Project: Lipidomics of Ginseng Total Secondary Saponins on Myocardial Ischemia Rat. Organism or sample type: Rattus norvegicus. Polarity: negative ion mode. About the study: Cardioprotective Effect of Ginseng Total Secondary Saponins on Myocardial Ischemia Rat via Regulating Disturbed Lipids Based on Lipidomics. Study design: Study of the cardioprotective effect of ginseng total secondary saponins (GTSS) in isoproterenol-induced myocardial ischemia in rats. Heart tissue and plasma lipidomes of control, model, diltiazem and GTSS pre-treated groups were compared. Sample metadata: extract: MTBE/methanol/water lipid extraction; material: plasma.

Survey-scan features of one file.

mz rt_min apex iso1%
781.461 17.58 1.3e3 -
940.648 17.60 4.0e3 -
748.570 17.62 1.1e3 -
742.500 17.65 3.7e3 -
725.511 17.67 2.7e3 -
418.294 17.67 1.7e3 -
837.570 17.69 1.2e3 -
946.884 17.76 2.6e3 -
947.887 17.76 2.5e3 -
933.871 17.76 2.3e3 -
959.888 17.76 1.4e3 -
505.333 17.78 2.2e3 -
805.582 17.80 1.2e3 -
932.867 17.82 4.1e3 -
792.495 17.84 2.3e3 -
601.394 17.84 1.6e3 -
805.410 17.87 2.8e3 -
941.640 17.91 2.0e3 -
747.567 17.98 2.8e3 -
878.594 17.98 1.7e3 -
602.388 18.00 2.2e3 -
413.279 18.04 1.4e3 -
836.564 18.04 1.4e3 -
966.663 18.06 2.0e3 -
804.578 18.11 1.9e3 -
744.424 18.16 2.1e3 -
960.899 18.20 2.7e3 -
905.579 18.26 2.6e3 -
816.510 18.27 2.0e3 -
555.304 18.27 1.7e3 -
792.495 18.31 1.3e3 -
804.579 18.37 1.5e3 -
836.567 18.38 1.6e3 -
966.664 18.42 2.3e3 -
774.484 18.47 3.0e3 -
792.495 18.47 2.6e3 -
859.478 18.47 1.0e3 -
610.419 18.51 2.0e3 -
611.377 18.55 2.9e3 -
828.500 18.55 1.0e3 -
744.424 18.57 1.4e3 -
781.463 18.58 1.4e3 -
413.279 18.58 1.3e3 -
855.598 18.62 2.8e3 -
870.549 18.64 1.6e3 -
951.680 18.66 2.0e3 -
860.695 18.66 1.6e3 -
678.361 18.67 1.7e3 -
740.475 18.71 1.1e3 -
713.458 18.75 1.5e3 -
744.423 18.78 1.9e3 -
628.413 18.78 1.5e3 -
413.279 18.78 1.2e3 -
418.795 18.80 1.0e3 -
830.563 18.86 2.2e3 -
555.303 18.86 1.7e3 -
785.515 18.93 2.5e3 -
966.664 18.95 2.6e3 -
745.484 18.95 1.9e3 -
801.502 18.97 2.0e3 -
804.579 18.97 1.7e3 -
737.485 18.98 1.2e3 -
717.478 19.04 2.2e3 -
792.494 19.08 1.8e3 -
713.456 19.08 1.3e3 -
568.364 19.09 1.2e3 -
858.681 19.11 2.1e3 -
836.567 19.11 2.1e3 -
898.582 19.15 1.6e3 -
413.279 19.15 1.4e3 -
805.478 19.17 1.8e3 -
870.549 19.19 1.7e3 -
762.513 19.19 1.5e3 -
713.439 19.19 9.2e2 -
851.565 19.20 1.1e3 -
555.304 19.22 1.3e3 -
832.497 19.26 1.6e3 -
941.639 19.28 2.2e3 -
828.571 19.31 3.5e3 -
781.463 19.31 1.7e3 -
740.472 19.33 1.3e3 -
779.520 19.35 1.7e3 -
802.505 19.35 9.5e2 -
951.679 19.37 1.5e3 -
713.456 19.37 1.4e3 -
742.500 19.39 3.6e3 -
830.563 19.39 2.0e3 -
413.280 19.44 1.3e3 -
804.578 19.49 1.2e3 -
744.423 19.51 2.0e3 -
627.409 19.59 3.6e3 -
610.420 19.62 2.3e3 -
601.394 19.62 1.5e3 -
792.495 19.64 1.9e3 -
898.582 19.66 1.7e3 -
850.561 19.70 2.5e3 -
836.567 19.84 2.3e3 53
885.552 19.86 2.1e3 -
816.510 19.93 2.3e3 -
870.549 19.95 1.2e3 -
